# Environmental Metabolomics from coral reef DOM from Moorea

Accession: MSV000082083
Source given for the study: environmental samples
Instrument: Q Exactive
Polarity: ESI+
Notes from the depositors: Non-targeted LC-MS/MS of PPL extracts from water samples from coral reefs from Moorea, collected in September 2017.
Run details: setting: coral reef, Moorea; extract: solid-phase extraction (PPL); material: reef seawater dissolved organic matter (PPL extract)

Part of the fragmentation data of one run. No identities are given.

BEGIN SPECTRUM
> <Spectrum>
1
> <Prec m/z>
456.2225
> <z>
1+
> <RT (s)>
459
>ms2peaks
(241.123 380)
(269.117 419)
(283.133 503)
(287.127 423)
(301.142 478)
(315.121 385)
(315.154 398)
(329.138 798)
(343.154 708)
(347.149 524)
(361.164 962)
(365.160 415)
(379.178 587)
(389.158 886)
(403.170 417)
(407.171 999)
(421.183 799)
(439.201 434)
END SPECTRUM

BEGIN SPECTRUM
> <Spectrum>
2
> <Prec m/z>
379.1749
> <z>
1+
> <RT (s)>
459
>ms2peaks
(107.085 304)
(199.112 298)
(213.127 327)
(227.107 319)
(241.123 451)
(255.138 394)
(259.133 356)
(269.118 324)
(283.132 369)
(287.128 315)
(287.164 289)
(301.143 574)
(319.154 390)
(329.138 292)
(333.169 360)
(347.150 431)
(361.164 453)
(379.174 999)
END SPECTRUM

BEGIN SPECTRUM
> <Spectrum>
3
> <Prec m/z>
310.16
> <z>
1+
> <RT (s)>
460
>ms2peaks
(97.065 51)
(100.076 30)
(134.097 31)
(162.090 28)
(173.096 23)
(179.107 36)
(190.122 173)
(218.117 132)
(221.117 41)
(233.117 23)
(246.112 192)
(250.144 999)
(261.075 22)
(261.113 27)
(275.164 38)
(278.138 395)
(293.138 41)
(293.174 58)
END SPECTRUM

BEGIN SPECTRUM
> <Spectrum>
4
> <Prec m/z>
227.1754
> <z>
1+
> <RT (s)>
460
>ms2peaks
(83.086 39)
(100.112 999)
(111.044 26)
(121.101 23)
(149.096 41)
(151.039 21)
(195.102 24)
(209.165 306)
(227.176 431)
END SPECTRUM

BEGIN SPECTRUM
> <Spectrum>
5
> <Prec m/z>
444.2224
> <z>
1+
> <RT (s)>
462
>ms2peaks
(261.111 434)
(271.133 492)
(275.126 414)
(289.143 681)
(299.127 491)
(303.123 467)
(317.138 670)
(331.154 675)
(335.148 654)
(345.133 575)
(349.165 715)
(359.149 470)
(363.143 431)
(367.179 500)
(377.159 894)
(395.130 473)
(395.174 999)
(409.187 769)
END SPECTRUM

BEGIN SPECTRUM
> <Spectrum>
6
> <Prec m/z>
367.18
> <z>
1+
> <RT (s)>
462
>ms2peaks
(145.101 549)
(173.096 601)
(187.112 629)
(191.071 505)
(201.090 619)
(201.127 609)
(215.107 615)
(229.122 999)
(233.117 496)
(243.138 562)
(247.132 579)
(257.117 752)
(271.133 653)
(275.128 610)
(289.143 974)
(307.154 622)
(317.138 792)
(367.175 825)
END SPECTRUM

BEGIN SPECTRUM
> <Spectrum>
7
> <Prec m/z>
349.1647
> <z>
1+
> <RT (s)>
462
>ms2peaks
(187.111 295)
(215.107 317)
(225.128 350)
(229.122 406)
(243.138 412)
(257.117 376)
(257.154 329)
(271.132 458)
(275.128 302)
(285.149 277)
(289.143 350)
(299.127 283)
(303.159 291)
(313.180 300)
(317.139 339)
(331.154 417)
(331.190 593)
(349.164 999)
END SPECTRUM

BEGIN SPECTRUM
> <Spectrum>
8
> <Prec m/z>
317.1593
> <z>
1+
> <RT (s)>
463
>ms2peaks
(97.065 186)
(99.044 82)
(123.044 127)
(137.060 76)
(139.075 67)
(141.055 999)
(155.070 72)
(159.065 381)
(183.065 67)
(187.060 869)
(195.138 75)
(197.117 194)
(225.111 98)
(239.127 160)
(243.123 999)
(253.143 69)
(257.138 341)
(285.133 169)
END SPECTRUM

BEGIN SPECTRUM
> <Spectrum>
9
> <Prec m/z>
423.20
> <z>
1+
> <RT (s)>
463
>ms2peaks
(95.049 570)
(109.065 616)
(119.086 599)
(211.113 577)
(225.128 553)
(253.122 538)
(257.117 547)
(267.138 824)
(271.133 641)
(285.149 728)
(313.143 726)
(327.159 805)
(331.155 569)
(345.133 565)
(345.170 999)
(373.164 741)
(391.178 823)
(405.191 699)
END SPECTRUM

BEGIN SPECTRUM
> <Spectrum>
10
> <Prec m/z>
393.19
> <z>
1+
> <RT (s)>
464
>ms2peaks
(107.086 397)
(121.101 402)
(157.101 401)
(227.107 453)
(241.123 458)
(255.101 444)
(255.138 529)
(269.153 408)
(283.133 458)
(287.162 392)
(297.148 483)
(301.143 380)
(315.158 721)
(333.170 364)
(343.154 520)
(361.167 582)
(375.180 655)
(393.190 999)
END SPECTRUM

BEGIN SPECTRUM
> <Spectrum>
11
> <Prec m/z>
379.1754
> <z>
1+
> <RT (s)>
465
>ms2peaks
(157.101 306)
(187.112 253)
(199.112 340)
(213.127 272)
(227.107 314)
(241.122 425)
(255.137 268)
(259.133 297)
(273.149 288)
(283.133 277)
(287.128 337)
(301.143 543)
(315.160 274)
(319.155 326)
(329.139 316)
(347.149 330)
(361.164 386)
(379.175 999)
END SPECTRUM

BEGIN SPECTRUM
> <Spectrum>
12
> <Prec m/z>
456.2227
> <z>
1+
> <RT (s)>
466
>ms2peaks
(241.123 435)
(283.133 388)
(287.128 456)
(301.143 650)
(315.159 398)
(329.138 543)
(343.154 563)
(343.191 367)
(347.149 598)
(357.133 460)
(361.165 741)
(371.147 395)
(375.140 387)
(379.178 423)
(389.157 937)
(407.171 999)
(421.182 582)
(439.202 394)
END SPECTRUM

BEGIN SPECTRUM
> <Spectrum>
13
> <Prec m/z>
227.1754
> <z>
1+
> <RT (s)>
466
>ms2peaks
(83.086 44)
(100.112 999)
(107.086 23)
(121.101 30)
(139.112 21)
(149.096 49)
(151.112 42)
(167.107 32)
(195.101 31)
(209.165 307)
(227.176 429)
END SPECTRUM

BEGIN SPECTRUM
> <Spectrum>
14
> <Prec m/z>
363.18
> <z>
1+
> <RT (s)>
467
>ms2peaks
(157.101 256)
(171.117 251)
(197.133 240)
(225.127 323)
(229.122 278)
(243.138 340)
(257.153 342)
(267.138 368)
(285.149 574)
(299.164 362)
(303.122 312)
(303.159 350)
(313.142 359)
(317.175 321)
(327.159 293)
(331.154 337)
(345.169 612)
(363.180 999)
END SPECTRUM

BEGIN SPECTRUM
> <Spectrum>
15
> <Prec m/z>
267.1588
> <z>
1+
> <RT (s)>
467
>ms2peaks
(83.049 77)
(93.070 133)
(95.086 112)
(97.065 302)
(119.085 78)
(123.080 120)
(129.091 103)
(133.101 82)
(139.075 119)
(151.076 142)
(151.112 131)
(175.112 93)
(189.128 168)
(193.122 303)
(207.138 999)
(217.122 408)
(235.133 930)
(267.159 769)
END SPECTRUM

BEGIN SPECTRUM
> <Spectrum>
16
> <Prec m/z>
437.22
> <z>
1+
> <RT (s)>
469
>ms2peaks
(93.070 409)
(95.049 406)
(95.086 422)
(107.086 429)
(109.065 433)
(119.086 406)
(135.081 525)
(199.112 393)
(241.123 455)
(281.154 510)
(327.159 484)
(331.154 547)
(341.174 423)
(359.148 567)
(377.160 427)
(401.317 731)
(405.153 490)
(437.223 999)
END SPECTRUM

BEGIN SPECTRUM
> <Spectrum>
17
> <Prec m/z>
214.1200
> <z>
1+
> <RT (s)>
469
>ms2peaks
(81.070 15)
(94.073 17)
(95.049 142)
(108.089 21)
(110.060 16)
(121.064 15)
(140.080 14)
(141.000 542)
(154.093 17)
(154.122 23)
(158.027 247)
(166.114 14)
(172.075 84)
(200.070 61)
(214.120 999)
END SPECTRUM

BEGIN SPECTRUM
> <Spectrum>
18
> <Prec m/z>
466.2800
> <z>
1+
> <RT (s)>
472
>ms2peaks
(84.045 99)
(102.055 152)
(119.086 56)
(124.076 103)
(125.060 47)
(142.087 87)
(222.149 46)
(234.149 101)
(353.175 51)
(371.187 75)
(399.184 70)
(413.194 56)
(417.200 57)
(431.210 60)
(448.270 999)
(449.165 53)
(449.222 48)
(466.280 648)
END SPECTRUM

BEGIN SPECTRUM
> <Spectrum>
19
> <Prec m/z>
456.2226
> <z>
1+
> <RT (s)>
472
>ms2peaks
(131.071 373)
(241.123 472)
(269.118 400)
(283.133 394)
(287.128 401)
(301.144 477)
(315.125 433)
(315.158 432)
(329.138 583)
(343.154 473)
(347.149 395)
(361.165 708)
(379.176 480)
(389.157 697)
(407.170 999)
(421.182 697)
(439.202 410)
(447.348 378)
END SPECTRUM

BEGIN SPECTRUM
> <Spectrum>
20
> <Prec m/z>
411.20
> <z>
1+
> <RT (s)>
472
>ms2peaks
(105.070 663)
(107.086 694)
(109.065 672)
(173.096 713)
(213.091 690)
(231.102 658)
(241.124 679)
(245.117 649)
(255.138 716)
(273.112 750)
(273.147 876)
(283.132 664)
(301.143 760)
(315.159 999)
(333.170 768)
(361.165 842)
(379.132 656)
(394.197 666)
END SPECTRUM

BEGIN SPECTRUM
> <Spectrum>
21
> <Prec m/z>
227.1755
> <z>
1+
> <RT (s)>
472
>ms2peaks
(83.086 47)
(100.112 999)
(107.086 24)
(121.101 24)
(149.096 50)
(167.107 48)
(195.102 33)
(209.165 318)
(227.176 432)
END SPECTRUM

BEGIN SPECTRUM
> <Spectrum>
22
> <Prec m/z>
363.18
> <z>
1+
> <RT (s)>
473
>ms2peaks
(215.107 238)
(225.128 245)
(239.143 225)
(243.138 246)
(253.124 226)
(257.117 221)
(257.153 262)
(267.138 212)
(271.133 280)
(285.148 378)
(299.164 235)
(303.160 275)
(313.143 284)
(317.174 237)
(327.159 232)
(331.154 265)
(345.169 488)
(363.180 999)
END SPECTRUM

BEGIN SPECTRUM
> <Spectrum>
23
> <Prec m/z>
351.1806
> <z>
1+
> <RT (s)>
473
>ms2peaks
(145.101 459)
(157.101 486)
(185.133 438)
(199.112 450)
(213.128 552)
(227.143 427)
(231.138 446)
(241.122 422)
(245.154 494)
(259.132 507)
(273.148 819)
(287.164 453)
(291.125 420)
(291.156 453)
(301.143 558)
(319.154 534)
(333.169 726)
(351.180 999)
END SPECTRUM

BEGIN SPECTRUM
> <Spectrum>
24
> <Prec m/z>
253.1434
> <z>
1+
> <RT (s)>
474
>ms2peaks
(91.031 391)
(109.065 124)
(113.060 260)
(119.086 109)
(127.075 142)
(133.101 161)
(141.055 480)
(147.117 186)
(151.075 120)
(175.112 224)
(179.070 171)
(193.122 145)
(197.081 365)
(203.107 213)
(207.138 634)
(221.117 999)
(235.133 145)
(253.144 698)
END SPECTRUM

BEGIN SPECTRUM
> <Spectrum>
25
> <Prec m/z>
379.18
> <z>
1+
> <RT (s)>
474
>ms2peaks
(119.086 249)
(157.101 278)
(171.117 252)
(173.096 280)
(199.112 279)
(227.107 370)
(241.123 343)
(255.138 321)
(259.133 298)
(273.149 285)
(283.132 350)
(287.128 338)
(301.143 435)
(319.154 255)
(329.138 276)
(347.149 405)
(361.162 301)
(379.174 999)
END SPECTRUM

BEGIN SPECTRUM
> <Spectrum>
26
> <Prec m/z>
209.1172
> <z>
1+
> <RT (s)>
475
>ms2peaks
(93.070 123)
(105.070 111)
(107.086 205)
(109.065 100)
(121.101 222)
(123.080 232)
(131.086 334)
(133.101 114)
(135.080 190)
(149.060 100)
(149.096 414)
(151.076 98)
(159.081 126)
(163.112 350)
(167.107 395)
(177.091 289)
(191.107 918)
(209.117 999)
END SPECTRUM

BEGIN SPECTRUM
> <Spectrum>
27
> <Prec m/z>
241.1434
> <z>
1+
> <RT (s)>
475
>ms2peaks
(93.070 54)
(107.086 70)
(121.101 84)
(123.081 94)
(131.086 113)
(133.101 35)
(135.080 41)
(135.117 34)
(149.096 78)
(159.080 87)
(163.112 130)
(165.128 35)
(167.107 238)
(177.091 126)
(181.086 41)
(191.107 386)
(209.117 999)
(241.143 58)
END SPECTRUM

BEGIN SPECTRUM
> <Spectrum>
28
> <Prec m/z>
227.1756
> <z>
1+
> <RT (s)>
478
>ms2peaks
(83.086 40)
(100.112 999)
(121.101 25)
(177.164 23)
(209.165 311)
(227.176 447)
END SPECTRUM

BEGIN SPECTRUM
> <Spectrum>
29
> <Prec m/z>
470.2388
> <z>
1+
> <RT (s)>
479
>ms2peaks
(138.128 465)
(279.122 733)
(283.133 571)
(308.258 698)
(315.122 485)
(315.159 616)
(329.138 482)
(343.154 753)
(357.169 738)
(375.143 448)
(375.184 658)
(385.164 486)
(389.200 485)
(393.197 544)
(403.177 977)
(421.145 515)
(421.193 999)
(435.205 821)
END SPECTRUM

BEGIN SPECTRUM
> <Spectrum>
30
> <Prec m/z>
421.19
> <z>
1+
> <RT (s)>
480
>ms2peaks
(93.070 157)
(107.086 169)
(111.044 149)
(119.086 150)
(145.101 136)
(161.096 151)
(167.070 150)
(255.139 156)
(269.117 140)
(283.133 175)
(297.148 182)
(325.144 135)
(329.139 139)
(343.154 252)
(371.147 159)
(389.158 243)
(403.167 170)
(421.185 999)
END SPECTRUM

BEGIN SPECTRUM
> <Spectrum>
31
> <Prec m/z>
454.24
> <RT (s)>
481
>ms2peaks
(271.133 468)
(299.128 480)
(299.164 518)
(327.160 590)
(331.153 483)
(341.176 620)
(345.135 514)
(345.169 472)
(359.186 999)
(377.156 591)
(387.137 494)
(387.185 912)
(391.172 539)
(405.145 828)
(405.199 861)
(419.168 683)
(419.215 984)
(437.173 653)
END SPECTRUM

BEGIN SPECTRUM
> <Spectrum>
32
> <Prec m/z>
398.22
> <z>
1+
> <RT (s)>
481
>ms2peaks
(243.139 586)
(257.154 395)
(271.133 483)
(275.128 387)
(285.148 430)
(289.107 359)
(289.143 432)
(303.122 539)
(303.159 815)
(321.133 421)
(321.170 566)
(331.154 988)
(335.185 999)
(349.127 527)
(349.166 810)
(363.181 882)
(381.146 371)
(381.195 660)
END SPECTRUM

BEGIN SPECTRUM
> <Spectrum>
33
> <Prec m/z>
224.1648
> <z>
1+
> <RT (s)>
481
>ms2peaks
(136.076 17)
(150.091 24)
(152.107 35)
(155.974 18)
(163.100 29)
(164.107 177)
(177.956 14)
(178.121 29)
(180.139 14)
(206.154 596)
(224.165 999)
END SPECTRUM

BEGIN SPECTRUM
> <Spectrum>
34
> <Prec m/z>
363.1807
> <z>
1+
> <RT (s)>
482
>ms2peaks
(197.133 264)
(215.108 263)
(225.128 338)
(239.143 266)
(243.138 357)
(253.123 272)
(257.117 306)
(257.152 338)
(267.138 322)
(271.135 268)
(285.149 470)
(299.164 316)
(303.160 429)
(313.143 312)
(317.175 336)
(331.154 312)
(345.170 424)
(363.181 999)
END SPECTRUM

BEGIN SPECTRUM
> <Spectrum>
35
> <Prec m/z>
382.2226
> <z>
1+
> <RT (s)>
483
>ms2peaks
(125.060 84)
(139.075 90)
(147.117 102)
(195.138 91)
(217.122 83)
(245.117 96)
(255.175 65)
(273.185 215)
(283.169 81)
(291.195 192)
(301.179 267)
(305.138 103)
(319.191 200)
(329.174 88)
(333.170 77)
(347.186 999)
(365.159 67)
(365.197 579)
END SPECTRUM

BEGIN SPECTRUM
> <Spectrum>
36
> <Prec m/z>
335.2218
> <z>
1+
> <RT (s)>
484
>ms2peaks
(81.070 173)
(95.086 277)
(119.086 191)
(133.101 177)
(159.117 222)
(167.070 175)
(171.117 264)
(173.133 341)
(185.133 171)
(199.148 200)
(205.123 335)
(217.123 256)
(219.138 289)
(243.138 444)
(299.200 452)
(305.211 512)
(317.211 999)
(335.222 498)
END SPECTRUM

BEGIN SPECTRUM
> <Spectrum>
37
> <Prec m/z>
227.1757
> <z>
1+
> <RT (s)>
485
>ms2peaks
(83.086 43)
(95.086 23)
(100.112 999)
(121.101 28)
(149.096 22)
(177.164 25)
(209.165 312)
(227.176 411)
END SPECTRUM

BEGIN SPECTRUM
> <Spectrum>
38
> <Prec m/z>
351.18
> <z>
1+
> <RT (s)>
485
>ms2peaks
(119.085 421)
(145.101 406)
(171.117 544)
(189.091 412)
(199.112 482)
(213.128 485)
(217.122 456)
(231.102 437)
(231.138 464)
(245.117 459)
(245.154 545)
(255.138 529)
(259.133 518)
(273.148 869)
(291.159 792)
(301.143 645)
(319.153 999)
(333.169 614)
END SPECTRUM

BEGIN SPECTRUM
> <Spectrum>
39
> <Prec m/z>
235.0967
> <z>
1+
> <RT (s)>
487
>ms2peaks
(81.034 49)
(95.049 178)
(105.070 37)
(109.029 55)
(111.044 28)
(119.086 94)
(123.044 173)
(129.070 28)
(133.065 101)
(147.081 119)
(161.060 265)
(175.076 201)
(189.091 32)
(203.070 69)
(204.078 137)
(205.050 39)
(220.073 34)
(235.097 999)
END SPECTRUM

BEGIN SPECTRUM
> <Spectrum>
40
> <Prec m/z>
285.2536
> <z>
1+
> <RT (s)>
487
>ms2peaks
(85.065 39)
(88.112 118)
(170.154 568)
(197.165 47)
(198.149 999)
(267.243 21)
(285.254 189)
END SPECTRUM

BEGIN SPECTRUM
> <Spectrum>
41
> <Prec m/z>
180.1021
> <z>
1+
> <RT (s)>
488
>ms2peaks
(105.034 25)
(108.081 22)
(120.044 58)
(137.047 282)
(152.071 848)
(165.079 228)
(180.102 999)
END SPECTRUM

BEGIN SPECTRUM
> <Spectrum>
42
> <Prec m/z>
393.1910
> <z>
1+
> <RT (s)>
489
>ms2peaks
(133.101 234)
(199.112 244)
(213.128 235)
(227.107 241)
(241.123 295)
(255.138 379)
(269.120 232)
(269.153 328)
(273.147 232)
(283.133 332)
(297.148 317)
(301.143 235)
(315.159 458)
(333.170 254)
(347.186 273)
(361.165 390)
(375.181 337)
(393.190 999)
END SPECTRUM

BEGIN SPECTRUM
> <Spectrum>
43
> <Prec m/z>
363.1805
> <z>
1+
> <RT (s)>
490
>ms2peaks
(133.101 310)
(157.101 264)
(225.128 312)
(229.122 265)
(239.144 264)
(243.138 368)
(257.154 376)
(267.139 297)
(271.134 349)
(271.170 262)
(285.149 492)
(303.159 399)
(313.143 299)
(313.180 280)
(317.175 285)
(331.155 418)
(345.170 451)
(363.180 999)
END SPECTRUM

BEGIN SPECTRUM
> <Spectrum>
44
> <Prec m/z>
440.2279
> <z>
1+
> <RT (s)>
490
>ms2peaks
(225.129 346)
(267.138 373)
(285.148 485)
(299.164 463)
(313.144 622)
(317.175 361)
(327.159 642)
(331.154 498)
(345.133 350)
(345.170 833)
(359.187 401)
(363.181 527)
(373.165 740)
(377.198 471)
(391.129 448)
(391.179 854)
(405.191 999)
(423.209 530)
END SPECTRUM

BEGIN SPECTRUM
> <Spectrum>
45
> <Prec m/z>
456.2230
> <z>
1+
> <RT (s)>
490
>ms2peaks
(241.123 347)
(269.117 423)
(287.128 416)
(301.144 466)
(311.127 360)
(315.159 381)
(329.139 576)
(343.153 366)
(347.149 617)
(361.165 671)
(375.140 403)
(379.175 362)
(389.154 447)
(389.197 388)
(407.170 999)
(421.181 539)
(439.197 376)
(447.343 351)
END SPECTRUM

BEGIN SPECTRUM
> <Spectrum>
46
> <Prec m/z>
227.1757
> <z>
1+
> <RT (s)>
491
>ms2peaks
(81.070 23)
(83.086 45)
(95.086 36)
(100.112 999)
(107.086 32)
(121.101 46)
(139.112 22)
(149.096 31)
(167.107 73)
(177.164 34)
(195.102 22)
(209.165 331)
(227.176 446)
END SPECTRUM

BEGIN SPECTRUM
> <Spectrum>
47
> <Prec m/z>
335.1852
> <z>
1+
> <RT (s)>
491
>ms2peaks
(119.086 500)
(145.101 409)
(159.117 482)
(171.117 515)
(201.091 384)
(215.107 534)
(229.122 443)
(243.101 416)
(243.138 505)
(257.117 370)
(257.154 489)
(275.128 512)
(275.164 369)
(303.122 395)
(303.159 559)
(317.174 650)
(317.211 426)
(335.185 999)
END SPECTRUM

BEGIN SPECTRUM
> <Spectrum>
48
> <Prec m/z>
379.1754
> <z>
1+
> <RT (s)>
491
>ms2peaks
(157.101 342)
(171.117 380)
(173.096 316)
(199.112 396)
(213.127 346)
(227.107 333)
(241.123 484)
(255.137 328)
(259.133 377)
(269.118 319)
(273.148 403)
(287.128 368)
(301.143 626)
(319.154 382)
(329.144 369)
(329.175 359)
(347.149 461)
(379.174 999)
END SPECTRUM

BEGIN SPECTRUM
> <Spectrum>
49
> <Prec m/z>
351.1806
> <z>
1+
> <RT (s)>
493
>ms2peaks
(119.086 449)
(145.101 457)
(157.101 441)
(171.117 458)
(175.112 463)
(203.107 453)
(213.128 487)
(231.138 521)
(245.117 451)
(245.154 540)
(259.132 551)
(273.148 793)
(301.143 518)
(301.180 474)
(319.154 573)
(333.169 756)
(333.206 510)
(351.180 999)
END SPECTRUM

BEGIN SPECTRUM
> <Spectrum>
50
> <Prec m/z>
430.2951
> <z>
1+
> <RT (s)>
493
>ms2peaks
(95.049 370)
(96.081 637)
(109.065 353)
(112.076 556)
(215.107 376)
(243.102 362)
(261.112 370)
(303.123 431)
(303.159 483)
(321.133 454)
(331.154 425)
(335.149 477)
(349.127 450)
(353.160 358)
(363.140 449)
(363.183 533)
(381.153 980)
(430.298 999)
END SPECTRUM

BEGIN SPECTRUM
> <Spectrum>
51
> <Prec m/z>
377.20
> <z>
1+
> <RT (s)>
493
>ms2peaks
(109.065 273)
(145.041 602)
(165.092 350)
(195.102 294)
(225.128 374)
(243.138 284)
(257.153 311)
(285.149 284)
(299.129 281)
(299.164 448)
(313.180 275)
(317.138 292)
(317.176 297)
(327.163 290)
(331.191 298)
(345.171 379)
(359.187 519)
(377.197 999)
END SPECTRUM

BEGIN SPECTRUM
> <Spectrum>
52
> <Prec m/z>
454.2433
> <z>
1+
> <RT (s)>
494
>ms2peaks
(313.180 438)
(327.123 481)
(327.160 693)
(341.176 686)
(345.170 538)
(359.148 632)
(359.186 645)
(369.171 468)
(373.166 483)
(373.204 523)
(377.156 564)
(377.201 511)
(387.136 462)
(387.184 999)
(391.170 497)
(405.145 771)
(405.198 944)
(419.214 964)
END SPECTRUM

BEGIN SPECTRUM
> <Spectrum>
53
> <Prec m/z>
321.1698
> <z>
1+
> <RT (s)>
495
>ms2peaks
(145.101 220)
(157.101 255)
(159.117 288)
(173.096 263)
(173.133 246)
(187.112 309)
(201.127 314)
(215.108 289)
(215.143 233)
(229.123 338)
(243.138 440)
(261.112 235)
(261.149 419)
(271.133 250)
(275.164 300)
(289.143 357)
(303.159 468)
(321.170 999)
END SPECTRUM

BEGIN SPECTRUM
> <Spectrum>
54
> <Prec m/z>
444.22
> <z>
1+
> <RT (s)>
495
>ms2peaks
(215.107 536)
(229.122 510)
(257.116 609)
(275.128 529)
(285.112 534)
(285.149 424)
(289.143 507)
(299.127 409)
(317.138 806)
(335.149 629)
(345.133 537)
(345.168 420)
(349.164 872)
(359.149 415)
(363.142 512)
(377.159 894)
(395.171 999)
(409.185 579)
END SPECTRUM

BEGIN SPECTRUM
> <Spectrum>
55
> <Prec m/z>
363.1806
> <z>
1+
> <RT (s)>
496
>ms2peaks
(119.086 267)
(171.117 267)
(183.117 295)
(211.112 273)
(225.128 299)
(229.123 267)
(243.138 376)
(257.154 356)
(267.138 277)
(271.133 299)
(285.149 510)
(299.164 298)
(303.159 391)
(313.143 315)
(317.175 317)
(331.155 402)
(345.170 491)
(363.180 999)
END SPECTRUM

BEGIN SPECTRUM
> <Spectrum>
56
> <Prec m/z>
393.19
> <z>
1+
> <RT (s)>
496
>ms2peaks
(121.101 332)
(157.101 368)
(185.096 330)
(199.112 343)
(213.127 344)
(227.107 419)
(241.124 352)
(255.139 556)
(269.153 328)
(283.133 372)
(297.148 452)
(301.143 383)
(315.159 707)
(333.170 379)
(343.154 445)
(361.165 471)
(375.178 400)
(393.191 999)
END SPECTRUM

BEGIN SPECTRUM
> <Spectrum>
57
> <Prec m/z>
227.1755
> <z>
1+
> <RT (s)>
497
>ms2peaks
(81.070 29)
(83.086 49)
(93.070 33)
(95.086 51)
(100.112 999)
(107.086 79)
(109.101 25)
(121.101 53)
(123.080 27)
(135.080 28)
(149.096 67)
(151.112 49)
(167.107 61)
(177.164 40)
(195.101 28)
(209.165 303)
(213.112 60)
(227.176 412)
END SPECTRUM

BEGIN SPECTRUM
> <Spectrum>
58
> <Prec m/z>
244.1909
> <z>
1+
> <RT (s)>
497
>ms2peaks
(81.070 51)
(83.086 77)
(93.070 66)
(95.086 37)
(97.065 36)
(107.086 60)
(109.101 33)
(111.080 31)
(121.101 44)
(135.117 26)
(149.133 256)
(159.117 52)
(166.159 187)
(167.143 132)
(177.127 36)
(184.170 46)
(194.154 42)
(212.165 999)
END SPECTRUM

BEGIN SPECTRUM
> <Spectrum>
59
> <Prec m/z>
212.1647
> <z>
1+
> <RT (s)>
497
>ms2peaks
(81.070 234)
(83.086 361)
(93.070 257)
(95.086 171)
(97.065 139)
(107.086 217)
(109.101 100)
(111.080 127)
(121.101 90)
(135.117 160)
(149.133 645)
(153.127 95)
(166.159 882)
(167.143 195)
(177.128 91)
(180.111 103)
(184.169 129)
(212.165 999)
END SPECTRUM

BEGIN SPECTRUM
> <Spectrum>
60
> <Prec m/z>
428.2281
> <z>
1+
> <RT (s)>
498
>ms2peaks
(143.071 537)
(195.102 837)
(241.123 610)
(255.139 606)
(273.148 640)
(283.133 645)
(287.164 546)
(301.143 925)
(301.180 525)
(315.159 804)
(319.154 574)
(329.138 575)
(329.175 576)
(333.170 946)
(347.149 551)
(361.165 999)
(379.176 999)
(393.193 683)
END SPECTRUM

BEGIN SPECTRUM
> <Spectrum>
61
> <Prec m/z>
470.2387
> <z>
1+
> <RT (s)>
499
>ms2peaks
(123.080 422)
(297.149 366)
(315.122 357)
(315.159 436)
(329.137 359)
(343.154 609)
(357.169 433)
(361.165 477)
(371.148 384)
(375.184 506)
(385.162 358)
(389.160 372)
(393.195 367)
(403.176 637)
(407.213 356)
(421.191 999)
(435.203 509)
(453.222 400)
END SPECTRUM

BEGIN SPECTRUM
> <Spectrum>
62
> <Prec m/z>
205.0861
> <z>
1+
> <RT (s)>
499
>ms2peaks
(95.049 15)
(105.070 17)
(117.070 16)
(121.101 15)
(123.044 19)
(131.086 26)
(135.080 38)
(145.065 20)
(145.101 57)
(149.096 19)
(159.081 16)
(159.117 31)
(162.068 48)
(163.076 224)
(163.112 21)
(177.091 48)
(187.112 26)
(205.086 999)
END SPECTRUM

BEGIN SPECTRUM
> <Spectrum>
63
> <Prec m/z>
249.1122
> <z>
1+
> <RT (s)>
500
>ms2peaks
(95.049 57)
(109.065 149)
(111.044 41)
(119.086 43)
(137.060 34)
(143.086 40)
(147.080 130)
(161.096 57)
(171.080 40)
(175.075 140)
(189.091 140)
(189.127 45)
(207.102 37)
(207.138 67)
(217.086 97)
(218.094 115)
(219.065 41)
(249.112 999)
END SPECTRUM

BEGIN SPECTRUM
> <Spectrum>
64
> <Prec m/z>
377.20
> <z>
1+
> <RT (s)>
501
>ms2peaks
(119.086 315)
(145.102 297)
(211.112 320)
(225.128 302)
(239.144 311)
(253.159 319)
(257.117 342)
(257.154 336)
(281.154 363)
(285.149 367)
(299.127 315)
(299.164 507)
(317.175 300)
(327.159 448)
(345.133 323)
(345.171 404)
(359.186 577)
(377.196 999)
END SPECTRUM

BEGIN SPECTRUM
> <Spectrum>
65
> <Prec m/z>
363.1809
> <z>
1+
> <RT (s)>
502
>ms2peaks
(119.085 253)
(157.101 283)
(183.117 246)
(211.112 254)
(215.107 245)
(225.127 259)
(229.123 248)
(243.138 396)
(257.153 423)
(267.138 254)
(271.134 313)
(285.149 477)
(303.159 418)
(313.143 278)
(317.175 257)
(331.155 321)
(345.170 444)
(363.180 999)
END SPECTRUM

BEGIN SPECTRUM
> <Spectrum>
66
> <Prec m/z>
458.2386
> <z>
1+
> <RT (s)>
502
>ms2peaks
(114.128 999)
(115.039 509)
(177.055 757)
(209.080 387)
(271.133 451)
(299.127 387)
(303.122 374)
(313.143 380)
(317.139 446)
(331.118 446)
(331.154 518)
(349.130 397)
(359.149 431)
(363.182 444)
(391.176 619)
(409.137 441)
(409.193 595)
(447.347 382)
END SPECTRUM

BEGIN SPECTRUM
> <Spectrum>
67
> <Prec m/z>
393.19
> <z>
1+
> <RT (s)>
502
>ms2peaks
(119.086 331)
(157.101 400)
(173.096 336)
(213.128 406)
(241.122 474)
(255.139 503)
(269.154 394)
(273.149 406)
(283.133 473)
(287.164 344)
(297.149 524)
(301.144 630)
(315.159 633)
(333.169 420)
(343.154 463)
(361.164 588)
(375.180 468)
(393.191 999)
END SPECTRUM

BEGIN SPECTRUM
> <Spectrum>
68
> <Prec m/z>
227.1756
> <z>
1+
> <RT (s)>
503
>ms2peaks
(81.070 25)
(83.086 48)
(93.070 20)
(95.086 43)
(100.112 999)
(107.086 33)
(109.101 21)
(121.101 38)
(149.096 26)
(167.107 23)
(177.164 53)
(195.102 29)
(209.165 321)
(227.176 434)
END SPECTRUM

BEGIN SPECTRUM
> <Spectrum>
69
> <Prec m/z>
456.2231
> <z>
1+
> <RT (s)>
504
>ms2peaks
(259.133 421)
(283.133 420)
(301.143 446)
(315.123 372)
(329.138 605)
(343.158 399)
(343.186 386)
(347.149 456)
(361.165 630)
(365.160 365)
(371.190 412)
(375.141 388)
(379.178 404)
(389.154 681)
(389.197 405)
(407.169 999)
(421.182 721)
(439.196 485)
END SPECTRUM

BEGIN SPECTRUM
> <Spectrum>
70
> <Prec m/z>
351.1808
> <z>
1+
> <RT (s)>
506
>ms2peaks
(119.086 477)
(121.101 997)
(145.101 479)
(163.112 531)
(171.117 484)
(213.128 601)
(227.143 471)
(231.103 503)
(231.138 553)
(241.122 503)
(255.138 496)
(259.133 612)
(273.149 898)
(291.159 603)
(319.153 903)
(333.169 556)
(333.206 525)
(351.180 999)
END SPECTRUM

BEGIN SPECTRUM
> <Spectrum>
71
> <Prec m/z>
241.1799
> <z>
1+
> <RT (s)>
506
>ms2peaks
(81.070 110)
(93.070 64)
(95.086 192)
(107.085 78)
(109.101 100)
(119.086 44)
(121.101 121)
(135.117 68)
(145.101 50)
(163.112 73)
(167.107 68)
(181.087 53)
(181.122 57)
(191.106 48)
(209.117 87)
(223.134 52)
(223.169 330)
(241.180 999)
END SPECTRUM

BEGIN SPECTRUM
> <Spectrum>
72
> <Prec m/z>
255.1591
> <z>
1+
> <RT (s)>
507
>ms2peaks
(95.086 62)
(107.086 44)
(109.101 168)
(111.080 34)
(121.101 32)
(125.096 53)
(135.081 59)
(135.117 41)
(137.096 63)
(139.075 120)
(149.133 112)
(151.148 108)
(167.143 84)
(177.127 46)
(191.143 36)
(193.159 37)
(195.138 999)
(255.159 92)
END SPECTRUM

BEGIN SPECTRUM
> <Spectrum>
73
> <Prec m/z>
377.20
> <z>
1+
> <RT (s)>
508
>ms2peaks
(133.101 251)
(173.096 260)
(183.116 249)
(197.133 245)
(211.113 261)
(243.138 312)
(257.154 247)
(267.138 274)
(271.134 257)
(271.167 299)
(285.149 362)
(299.164 572)
(317.174 329)
(327.159 393)
(331.190 258)
(345.170 495)
(359.186 523)
(377.196 999)
END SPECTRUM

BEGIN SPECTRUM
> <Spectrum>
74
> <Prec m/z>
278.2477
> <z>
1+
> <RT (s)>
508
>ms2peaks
(163.112 40)
(233.190 999)
(246.149 30)
(278.248 546)
END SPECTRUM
